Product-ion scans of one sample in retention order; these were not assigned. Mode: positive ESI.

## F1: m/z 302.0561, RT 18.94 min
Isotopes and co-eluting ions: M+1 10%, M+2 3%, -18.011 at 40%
Peak m/z	Relative
58.661	94
59.379	92
61.863	100
67.003	89
76.114	85
93.186	85
95.145	92
99.800	87
103.616	89
106.413	93
107.921	91
151.481	98
173.987	93
174.314	97

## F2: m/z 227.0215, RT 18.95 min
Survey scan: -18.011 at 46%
Peak m/z	Relative
79.995	79
94.900	89
96.014	100
102.069	91
123.894	97

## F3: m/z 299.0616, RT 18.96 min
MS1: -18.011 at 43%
Peak m/z	Relative
67.906	10
73.047	11
267.015	10
268.996	22
271.723	10
283.049	54
285.028	100

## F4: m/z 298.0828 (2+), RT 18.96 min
Peak m/z	Relative
91.057	2
267.999	3
282.051	10
284.030	18
300.061	100

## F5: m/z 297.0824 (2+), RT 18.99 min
Peak m/z	Relative
73.047	3
225.042	3
266.999	4
281.050	10
283.030	19
299.061	100

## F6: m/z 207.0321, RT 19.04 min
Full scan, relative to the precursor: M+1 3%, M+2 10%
Peak m/z	Relative
91.057	14
101.911	7
176.985	17
179.101	8
191.001	9
192.980	15
196.974	10
207.031	100

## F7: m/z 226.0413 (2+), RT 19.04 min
Peak m/z	Relative
91.054	2
226.042	2
228.040	100
229.020	3
230.020	11

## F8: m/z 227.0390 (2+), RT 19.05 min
Peak m/z	Relative
54.337	3
65.221	3
65.878	3
73.861	3
78.894	4
85.013	4
93.064	4
107.587	3
176.780	3
186.064	4
227.038	9
229.037	100
230.021	3
231.016	11

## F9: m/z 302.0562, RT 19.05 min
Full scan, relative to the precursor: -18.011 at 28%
Peak m/z	Relative
50.275	66
51.639	60
52.560	63
55.668	71
56.168	69
77.575	75
127.162	85
137.986	100
174.552	97

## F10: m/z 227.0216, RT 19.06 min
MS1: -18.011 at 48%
Peak m/z	Relative
63.088	67
73.095	73
162.139	100

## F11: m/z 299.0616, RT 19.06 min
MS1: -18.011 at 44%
Peak m/z	Relative
51.898	6
54.073	6
59.892	7
73.047	13
76.005	10
173.207	9
193.052	8
210.223	10
268.996	23
277.853	8
281.952	9
283.048	62
285.027	100

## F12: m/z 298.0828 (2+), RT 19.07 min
Peak m/z	Relative
267.999	3
282.051	9
284.030	18
300.062	100

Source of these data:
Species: Homo sapiens
Instrument: Thermo Q Exactive Orbitrap
Time: 24 hours
Strain: A549
Material: lung cancer cells
Method: reversed phase C18, positive mode
Genotype: wild type
Treatment: 13C3 serine tracer
Study: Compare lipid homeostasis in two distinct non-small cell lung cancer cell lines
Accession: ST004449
